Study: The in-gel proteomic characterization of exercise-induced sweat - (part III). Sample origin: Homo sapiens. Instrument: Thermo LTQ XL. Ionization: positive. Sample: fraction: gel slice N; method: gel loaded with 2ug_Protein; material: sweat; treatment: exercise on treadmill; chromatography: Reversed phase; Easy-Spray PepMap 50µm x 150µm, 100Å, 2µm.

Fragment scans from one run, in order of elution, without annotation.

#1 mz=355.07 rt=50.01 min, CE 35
<mz>339.03 337.12 284.88 267.03</mz>
<intensity>44 40 178 1000</intensity>

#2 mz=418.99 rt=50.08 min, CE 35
<mz>403.10 401.03 400.17 383.22 378.07 375.11 373.31 360.13 358.97 331.21 330.02 329.00 328.04 325.14</mz>
<intensity>198 1000 272 80 111 73 60 61 129 84 342 119 113 75</intensity>

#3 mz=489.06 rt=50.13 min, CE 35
<mz>488.90 471.27 470.51 469.09 453.01 447.30 445.20 443.27 431.13 430.05 429.14 418.10 401.07 395.05</mz>
<intensity>36 215 82 56 48 28 34 29 32 57 31 34 1000 58</intensity>

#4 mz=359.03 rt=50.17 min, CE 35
<mz>359.00 342.13 341.05 340.38 327.12 318.20 298.95 288.10 287.38 286.25 271.00 269.95 269.00 268.01</mz>
<intensity>74 51 1000 154 102 39 47 48 41 39 85 204 142 66</intensity>

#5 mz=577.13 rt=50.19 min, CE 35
<mz>559.23 558.36 541.07 535.52 531.16 517.95 489.15 482.89 479.04 463.07 415.14 355.11 281.08 221.10</mz>
<intensity>1000 614 278 180 201 493 333 225 146 172 205 355 226 264</intensity>

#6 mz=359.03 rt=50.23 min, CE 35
<mz>358.91 341.08 340.45 339.52 327.01 323.21 314.59 288.04 287.15 271.23 269.98 269.07 268.08 264.87</mz>
<intensity>70 1000 197 47 120 38 67 41 33 94 234 203 53 44</intensity>

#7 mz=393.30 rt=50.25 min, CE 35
<mz>376.04 375.03 374.41 373.24 365.30 363.17 357.01 352.51 351.88 350.48 349.15 335.13 334.22 299.04</mz>
<intensity>146 1000 91 45 76 59 92 56 245 41 45 42 70 89</intensity>

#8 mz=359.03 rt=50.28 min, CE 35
<mz>358.93 342.99 340.97 331.17 327.04 323.20 317.71 314.82 288.02 286.95 271.02 270.06 269.05 268.11</mz>
<intensity>56 31 1000 30 54 54 44 39 30 44 95 219 99 83</intensity>

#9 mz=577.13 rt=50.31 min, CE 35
<mz>559.11 558.29 556.95 541.21 517.90 516.64 513.29 488.84 482.99 463.15 415.17 355.22 281.18 221.06</mz>
<intensity>1000 592 161 181 242 168 147 200 143 322 215 444 352 392</intensity>

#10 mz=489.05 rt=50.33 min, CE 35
<mz>471.05 470.32 469.12 468.10 461.22 453.15 446.29 443.51 430.01 418.42 401.13 394.97 393.14 374.90</mz>
<intensity>256 112 53 31 36 41 35 27 51 43 1000 59 35 43</intensity>

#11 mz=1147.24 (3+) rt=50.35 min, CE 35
<mz>1573.12 1503.36 1418.80 1411.47 1410.67 1346.89 1290.59 1264.89 1126.39 1115.59 1103.69 1086.49 1044.67 907.41</mz>
<intensity>297 286 122 1000 252 127 408 193 99 109 108 125 151 119</intensity>

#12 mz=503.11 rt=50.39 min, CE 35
<mz>486.05 485.10 484.35 483.62 443.96 443.00 415.03 389.06 385.20 341.12 299.02 298.38 281.10 221.13</mz>
<intensity>64 194 70 33 72 52 305 44 36 104 62 68 1000 67</intensity>

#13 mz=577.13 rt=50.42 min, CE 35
<mz>559.14 558.51 556.30 540.88 518.07 517.32 489.06 483.07 463.16 447.14 415.03 355.14 281.17 221.06</mz>
<intensity>1000 339 134 159 312 180 243 132 182 130 229 379 195 220</intensity>

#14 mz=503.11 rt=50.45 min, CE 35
<mz>486.11 485.09 484.36 482.89 466.95 461.80 457.15 444.07 443.13 415.07 341.10 298.71 281.16 221.02</mz>
<intensity>25 158 78 27 44 29 23 45 46 255 92 78 1000 87</intensity>

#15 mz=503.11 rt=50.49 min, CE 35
<mz>485.89 485.12 484.38 483.00 462.03 443.87 415.16 409.06 389.16 341.14 298.82 281.06 265.08 221.09</mz>
<intensity>27 161 72 36 25 34 272 28 35 91 79 1000 42 104</intensity>

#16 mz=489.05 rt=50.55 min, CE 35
<mz>471.08 470.16 468.94 452.45 448.10 445.25 443.12 429.90 428.56 427.36 418.52 401.10 395.21 374.85</mz>
<intensity>290 79 27 30 29 53 38 73 24 25 30 1000 45 38</intensity>

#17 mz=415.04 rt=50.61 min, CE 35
<mz>399.18 397.07 396.30 344.93 344.19 327.08 301.04</mz>
<intensity>34 127 39 110 21 1000 26</intensity>

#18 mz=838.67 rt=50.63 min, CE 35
<mz>822.79 820.87 820.10 819.32 818.26 812.68 782.05 779.01 737.60 724.14 710.55 702.03 692.57 583.41</mz>
<intensity>168 231 571 226 324 161 187 395 158 435 1000 175 135 162</intensity>

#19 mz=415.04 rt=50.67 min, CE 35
<mz>399.05 397.09 396.20 344.94 344.29 326.98 301.15</mz>
<intensity>34 87 61 97 30 1000 31</intensity>

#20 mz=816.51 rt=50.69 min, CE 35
<mz>798.70 797.98 796.08 780.93 780.18 756.79 702.33 701.63 589.35 541.13 427.93 410.23 389.21 297.15</mz>
<intensity>949 900 167 167 488 363 204 241 525 590 1000 554 304 214</intensity>

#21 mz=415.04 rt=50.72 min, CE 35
<mz>399.19 397.09 396.26 344.74 326.95 320.89 300.87</mz>
<intensity>49 90 46 110 1000 36 27</intensity>

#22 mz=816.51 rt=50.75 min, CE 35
<mz>805.94 804.09 798.82 797.99 796.96 779.75 757.01 722.94 701.41 686.63 679.90 427.94 389.31 276.32</mz>
<intensity>186 387 1000 833 180 163 225 158 172 159 304 676 157 263</intensity>

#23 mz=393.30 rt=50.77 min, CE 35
<mz>392.97 375.94 375.01 373.33 356.83 353.06 351.93 349.11 347.36 335.10 330.48 319.19 299.12 281.19</mz>
<intensity>136 189 1000 111 70 61 213 79 64 98 70 76 152 93</intensity>

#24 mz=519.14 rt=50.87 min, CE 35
<mz>503.07 502.10 501.05 499.96 483.30 478.01 475.48 473.06 459.99 459.31 424.89 413.44 405.04 281.05</mz>
<intensity>175 88 1000 380 90 165 108 123 149 185 110 90 196 492</intensity>

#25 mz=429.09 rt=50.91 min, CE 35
<mz>411.13 410.23 385.15 358.78 357.95 341.04 318.93</mz>
<intensity>48 39 31 94 31 1000 49</intensity>

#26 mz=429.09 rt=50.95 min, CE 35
<mz>411.13 410.32 385.25 358.62 341.07 318.97</mz>
<intensity>43 36 23 110 1000 59</intensity>

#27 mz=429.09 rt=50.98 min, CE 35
<mz>411.06 410.16 358.65 357.80 341.08 319.04 209.09</mz>
<intensity>63 33 100 23 1000 49 20</intensity>

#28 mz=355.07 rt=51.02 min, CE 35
<mz>339.15 337.12 284.93 269.04 267.03</mz>
<intensity>42 37 150 22 1000</intensity>

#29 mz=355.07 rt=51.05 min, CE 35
<mz>339.17 337.10 284.96 266.98</mz>
<intensity>37 35 153 1000</intensity>

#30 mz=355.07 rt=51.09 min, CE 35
<mz>339.08 337.13 336.36 284.98 269.06 267.03</mz>
<intensity>42 30 23 185 27 1000</intensity>

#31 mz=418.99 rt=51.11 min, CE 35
<mz>403.16 401.10 400.29 399.14 377.87 375.27 359.01 347.22 330.07 329.32 328.46 325.13 324.23 304.04</mz>
<intensity>135 1000 281 64 57 64 108 59 348 161 65 139 512 103</intensity>

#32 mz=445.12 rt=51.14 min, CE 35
<mz>429.12 426.86 425.15 409.12 401.35 400.48 399.12 385.97 373.39 358.56 351.06 341.06</mz>
<intensity>1000 240 33 43 24 30 29 35 23 24 33 213</intensity>

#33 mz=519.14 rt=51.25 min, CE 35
<mz>502.99 501.93 501.10 500.29 498.88 483.40 482.76 477.89 460.01 459.40 424.97 405.03 382.94 281.04</mz>
<intensity>374 134 1000 654 175 114 154 273 205 226 252 318 133 601</intensity>

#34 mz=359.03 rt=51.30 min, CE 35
<mz>358.88 342.83 341.08 340.24 339.12 330.15 327.03 301.39 299.36 287.22 271.11 270.07 268.98 268.01</mz>
<intensity>78 39 1000 79 49 42 86 37 35 51 67 206 139 42</intensity>

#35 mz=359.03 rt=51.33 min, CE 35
<mz>342.96 340.98 338.88 331.20 327.11 318.05 317.14 288.15 287.12 284.92 271.07 269.96 268.99 268.05</mz>
<intensity>45 1000 32 34 92 39 30 35 30 30 62 205 145 60</intensity>

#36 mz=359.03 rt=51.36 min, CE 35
<mz>342.87 341.98 341.07 340.40 331.24 327.10 313.17 301.14 299.24 288.11 271.10 270.05 269.07 268.21</mz>
<intensity>48 50 1000 125 31 83 28 31 38 30 76 202 120 67</intensity>

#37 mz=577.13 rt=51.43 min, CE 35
<mz>559.41 558.75 557.68 556.57 540.82 517.91 516.95 483.03 462.83 415.01 355.25 281.19 267.09 221.05</mz>
<intensity>156 1000 265 154 534 507 194 315 281 358 364 160 171 209</intensity>

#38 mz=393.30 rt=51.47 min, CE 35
<mz>375.93 374.99 372.89 364.78 352.05 349.34 347.05 335.30 334.06 333.23 318.98 299.08 279.07 134.12</mz>
<intensity>150 1000 50 95 126 112 51 53 56 79 71 153 55 69</intensity>

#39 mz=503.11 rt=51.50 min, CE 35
<mz>485.03 483.94 482.89 467.07 461.68 443.96 442.82 415.20 367.10 341.03 298.51 281.05 265.07 221.13</mz>
<intensity>188 61 33 51 37 39 30 322 28 101 82 1000 41 93</intensity>

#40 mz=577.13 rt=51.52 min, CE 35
<mz>559.98 559.10 558.43 557.29 541.10 531.20 517.95 488.99 462.96 415.11 355.12 326.14 281.16 221.07</mz>
<intensity>239 1000 487 144 370 134 410 152 274 200 362 134 360 221</intensity>

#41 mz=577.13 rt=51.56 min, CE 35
<mz>559.45 558.55 557.12 540.78 532.90 530.86 518.25 517.63 463.17 441.12 415.03 355.16 281.18 221.12</mz>
<intensity>469 1000 170 313 155 201 142 224 165 166 166 425 342 193</intensity>

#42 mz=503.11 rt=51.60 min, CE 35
<mz>485.12 484.35 466.57 461.77 443.99 415.17 409.05 388.70 367.13 341.12 298.78 281.18 265.17 221.10</mz>
<intensity>156 94 35 34 40 286 37 43 34 137 115 1000 42 84</intensity>

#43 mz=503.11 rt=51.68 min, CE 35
<mz>485.05 484.32 483.27 466.72 461.79 443.91 443.03 415.06 367.07 341.03 299.07 298.22 281.05 221.15</mz>
<intensity>176 72 46 37 37 44 30 322 41 111 43 53 1000 81</intensity>

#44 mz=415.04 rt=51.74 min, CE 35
<mz>399.17 397.07 396.13 344.87 327.11 321.05 301.00</mz>
<intensity>42 141 57 112 1000 24 26</intensity>

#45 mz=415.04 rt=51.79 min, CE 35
<mz>399.10 397.13 396.33 374.15 344.72 327.06</mz>
<intensity>36 104 69 22 107 1000</intensity>

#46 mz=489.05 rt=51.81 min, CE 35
<mz>489.04 471.40 470.67 469.14 468.01 453.06 445.14 443.14 430.14 429.11 418.49 401.07 395.05 375.07</mz>
<intensity>22 145 305 33 24 22 41 52 81 54 46 1000 42 39</intensity>

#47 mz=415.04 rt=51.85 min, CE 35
<mz>399.19 397.08 396.17 395.13 374.03 344.97 344.28 326.97 321.00</mz>
<intensity>37 143 50 24 26 88 41 1000 23</intensity>

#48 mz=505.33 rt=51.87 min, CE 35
<mz>489.01 487.48 486.76 485.11 463.86 461.09 447.28 446.11 429.22 417.13 343.07 283.18 282.11 281.09</mz>
<intensity>325 916 1000 220 391 241 403 243 175 724 190 802 477 852</intensity>

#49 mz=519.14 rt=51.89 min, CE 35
<mz>503.16 502.42 501.11 500.41 498.72 482.52 477.79 475.29 460.00 459.23 425.00 423.07 404.74 281.11</mz>
<intensity>292 127 1000 421 146 120 385 152 254 144 135 104 281 706</intensity>

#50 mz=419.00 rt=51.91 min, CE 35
<mz>418.92 403.04 402.08 401.09 400.45 382.93 359.07 347.97 331.23 330.03 329.06 328.07 324.96 324.06</mz>
<intensity>59 156 58 1000 606 131 55 64 63 290 229 71 80 281</intensity>

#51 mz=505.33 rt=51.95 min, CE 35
<mz>495.92 488.91 487.88 487.10 486.46 484.88 468.99 447.21 445.99 417.18 414.90 283.07 282.11 281.09</mz>
<intensity>218 222 373 1000 331 246 211 358 325 409 195 960 359 904</intensity>

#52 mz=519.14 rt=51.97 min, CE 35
<mz>503.06 502.18 501.11 500.09 499.14 482.96 477.80 460.25 459.30 425.66 424.85 404.96 383.15 280.98</mz>
<intensity>331 127 1000 215 111 134 156 91 187 98 227 257 95 636</intensity>

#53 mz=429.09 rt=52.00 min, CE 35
<mz>411.11 410.36 393.08 358.51 341.06 318.86</mz>
<intensity>64 38 21 124 1000 60</intensity>

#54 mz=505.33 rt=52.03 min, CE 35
<mz>488.21 487.11 469.22 447.50 446.04 445.01 429.45 417.21 411.11 391.02 313.21 283.11 282.02 281.04</mz>
<intensity>218 1000 189 337 382 184 175 278 179 177 213 783 267 558</intensity>

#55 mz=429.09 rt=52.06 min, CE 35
<mz>410.97 410.14 358.89 358.23 341.06 334.94 319.01</mz>
<intensity>54 29 57 58 1000 22 62</intensity>

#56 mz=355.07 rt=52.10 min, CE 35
<mz>338.91 337.08 284.98 267.09</mz>
<intensity>47 40 164 1000</intensity>

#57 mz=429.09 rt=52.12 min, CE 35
<mz>411.12 410.43 387.19 358.68 357.60 341.07 318.94</mz>
<intensity>44 33 22 89 22 1000 56</intensity>

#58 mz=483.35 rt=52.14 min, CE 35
<mz>466.05 465.03 463.34 459.76 447.24 441.94 425.09 424.04 420.14 389.97 388.97 368.89 290.98 175.09</mz>
<intensity>164 1000 106 134 227 178 115 193 140 121 331 130 108 210</intensity>

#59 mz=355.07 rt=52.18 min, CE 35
<mz>339.03 337.23 336.39 285.06 284.45 269.08 266.99</mz>
<intensity>40 27 22 129 39 28 1000</intensity>

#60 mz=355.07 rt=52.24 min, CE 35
<mz>339.17 337.15 336.43 285.03 269.05 267.05</mz>
<intensity>48 33 24 153 21 1000</intensity>

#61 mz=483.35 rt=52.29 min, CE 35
<mz>483.11 466.06 465.09 463.05 447.02 437.06 425.11 424.08 389.05 369.00 349.11 291.23 233.06 174.97</mz>
<intensity>85 123 1000 162 107 148 202 236 220 164 85 95 360 315</intensity>

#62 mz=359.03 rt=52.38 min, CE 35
<mz>358.71 342.97 340.98 339.16 331.38 327.05 317.23 312.85 299.27 287.77 271.12 270.08 269.11 267.97</mz>
<intensity>42 34 1000 30 41 40 30 38 27 81 83 276 148 41</intensity>

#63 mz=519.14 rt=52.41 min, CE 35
<mz>503.08 502.35 501.16 500.32 499.32 482.91 478.00 460.04 459.04 424.97 414.77 404.94 347.30 281.14</mz>
<intensity>220 198 1000 246 142 165 236 231 109 164 174 198 105 531</intensity>

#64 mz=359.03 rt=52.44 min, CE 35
<mz>342.09 341.06 340.40 338.94 327.09 323.11 318.33 314.92 313.07 286.97 271.03 270.09 269.09 268.11</mz>
<intensity>56 1000 113 57 148 47 31 48 39 31 85 185 126 62</intensity>

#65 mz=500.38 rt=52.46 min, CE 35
<mz>483.22 482.15 481.38 465.03 463.91 459.04 454.31 441.30 440.43 437.04 407.14 406.03 385.87 174.97</mz>
<intensity>1000 345 80 57 78 49 72 79 44 54 57 94 49 43</intensity>

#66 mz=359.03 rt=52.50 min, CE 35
<mz>358.76 342.98 341.81 341.04 340.39 338.98 327.00 323.05 318.09 288.04 271.10 270.09 269.00 267.93</mz>
<intensity>58 53 60 1000 219 37 133 39 40 53 101 260 171 55</intensity>

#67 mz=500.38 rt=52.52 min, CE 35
<mz>483.21 482.20 481.37 479.93 463.78 458.94 456.54 455.39 441.31 407.12 406.09 385.89 291.03 282.21</mz>
<intensity>1000 408 76 95 36 97 35 40 34 56 63 96 42 41</intensity>

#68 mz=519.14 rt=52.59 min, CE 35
<mz>503.16 502.38 501.21 500.41 499.11 482.88 479.30 477.79 473.13 459.26 429.28 405.08 404.28 281.06</mz>
<intensity>599 271 826 1000 245 326 176 299 163 488 166 172 192 721</intensity>

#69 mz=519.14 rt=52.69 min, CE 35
<mz>518.94 503.20 502.49 501.03 500.03 477.81 473.32 459.86 425.00 415.14 404.99 383.30 347.24 281.01</mz>
<intensity>103 99 180 1000 386 268 118 232 96 109 156 95 145 411</intensity>

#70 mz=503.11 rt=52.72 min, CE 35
<mz>485.64 484.89 484.14 483.01 457.29 444.11 443.15 414.97 409.06 389.05 341.18 298.57 281.04 221.16</mz>
<intensity>55 133 73 26 30 26 35 226 41 64 91 82 1000 66</intensity>

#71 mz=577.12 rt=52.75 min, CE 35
<mz>568.83 559.10 558.37 557.28 541.22 538.86 535.07 513.17 483.18 462.89 415.18 355.08 281.08 221.08</mz>
<intensity>167 1000 356 144 306 130 176 149 386 439 231 423 306 249</intensity>

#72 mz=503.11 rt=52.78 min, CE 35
<mz>485.20 484.31 461.92 444.11 443.16 415.12 409.31 366.93 341.16 326.94 298.94 281.03 265.20 221.13</mz>
<intensity>151 85 33 36 36 257 35 35 115 40 47 1000 49 63</intensity>

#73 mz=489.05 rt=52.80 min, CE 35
<mz>471.14 470.37 469.18 467.66 452.92 442.63 432.51 430.00 428.90 418.11 401.16 393.06 375.18 352.72</mz>
<intensity>189 113 52 33 62 34 24 56 74 45 1000 31 61 29</intensity>

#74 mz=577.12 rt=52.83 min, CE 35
<mz>559.31 558.65 556.58 540.84 517.38 514.04 489.09 482.93 463.08 462.40 415.24 355.06 281.12 221.18</mz>
<intensity>483 1000 201 162 227 127 168 173 156 135 181 539 219 273</intensity>

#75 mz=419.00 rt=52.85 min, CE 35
<mz>403.27 401.09 400.40 399.16 383.16 375.27 372.02 359.02 331.12 330.13 329.05 328.19 325.24 324.24</mz>
<intensity>245 1000 453 96 85 93 99 98 189 450 176 97 144 274</intensity>

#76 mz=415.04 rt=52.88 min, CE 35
<mz>399.12 397.20 396.31 373.88 344.87 344.24 327.01 321.08</mz>
<intensity>52 86 50 25 82 28 1000 30</intensity>

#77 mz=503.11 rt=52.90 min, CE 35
<mz>485.12 484.43 483.17 467.25 461.95 444.12 443.07 415.00 388.87 341.05 298.57 281.14 264.91 221.07</mz>
<intensity>244 56 35 32 48 49 62 250 33 136 74 1000 52 78</intensity>

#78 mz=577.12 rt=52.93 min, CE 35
<mz>559.13 558.36 540.85 535.13 531.19 518.08 517.11 483.00 462.86 441.13 415.05 355.12 281.19 221.09</mz>
<intensity>1000 549 202 182 160 156 174 262 409 180 386 375 328 331</intensity>

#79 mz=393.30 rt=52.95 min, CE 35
<mz>375.98 374.97 373.17 364.80 357.17 351.95 351.03 349.90 349.02 347.16 333.99 333.02 298.85 281.22</mz>
<intensity>150 1000 65 55 63 109 65 60 59 125 62 90 365 162</intensity>

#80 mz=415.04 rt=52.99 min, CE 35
<mz>399.12 397.11 396.18 373.85 344.83 344.12 327.09 321.12 300.93</mz>
<intensity>55 115 58 20 93 24 1000 27 27</intensity>

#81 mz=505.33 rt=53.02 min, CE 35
<mz>487.99 486.99 485.00 463.91 447.29 446.08 429.45 417.24 411.05 371.33 343.23 283.21 282.05 281.07</mz>
<intensity>149 1000 149 137 250 143 249 206 179 193 146 785 253 428</intensity>

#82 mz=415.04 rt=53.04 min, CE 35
<mz>399.04 397.19 396.26 395.16 344.75 327.08 321.02 300.89</mz>
<intensity>59 98 52 24 108 1000 34 24</intensity>

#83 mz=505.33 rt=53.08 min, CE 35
<mz>489.13 488.23 487.17 485.03 447.42 446.00 429.38 417.16 391.09 343.10 331.25 283.07 282.04 281.08</mz>
<intensity>133 127 1000 147 270 115 204 173 176 118 146 605 315 509</intensity>

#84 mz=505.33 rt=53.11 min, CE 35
<mz>487.19 486.54 468.93 448.59 447.47 445.52 428.98 417.06 391.07 371.28 343.17 283.15 282.17 281.06</mz>
<intensity>1000 173 160 163 343 279 147 322 236 184 161 900 347 571</intensity>

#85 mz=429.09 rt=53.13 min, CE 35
<mz>411.04 358.82 357.83 341.02 318.97</mz>
<intensity>67 97 33 1000 64</intensity>

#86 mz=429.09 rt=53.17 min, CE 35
<mz>411.07 358.61 341.15 319.01</mz>
<intensity>59 120 1000 48</intensity>

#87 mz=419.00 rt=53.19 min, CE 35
<mz>403.09 401.95 401.04 400.25 399.09 375.21 359.94 358.87 346.58 331.02 330.06 329.10 328.23 324.31</mz>
<intensity>161 205 1000 344 109 78 80 89 85 136 297 113 105 143</intensity>

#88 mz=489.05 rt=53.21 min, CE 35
<mz>471.85 471.10 470.42 453.22 448.00 445.20 443.31 442.35 430.13 429.13 418.45 401.07 394.88 375.20</mz>
<intensity>27 185 93 60 55 47 32 41 86 48 45 1000 52 44</intensity>

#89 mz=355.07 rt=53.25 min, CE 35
<mz>339.20 337.13 284.93 266.96</mz>
<intensity>42 43 146 1000</intensity>

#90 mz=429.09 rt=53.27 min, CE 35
<mz>411.09 410.31 385.13 358.99 358.11 341.00 318.97</mz>
<intensity>67 27 20 52 74 1000 51</intensity>

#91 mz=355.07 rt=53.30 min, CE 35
<mz>339.19 337.04 284.85 269.07 267.05</mz>
<intensity>45 35 174 22 1000</intensity>
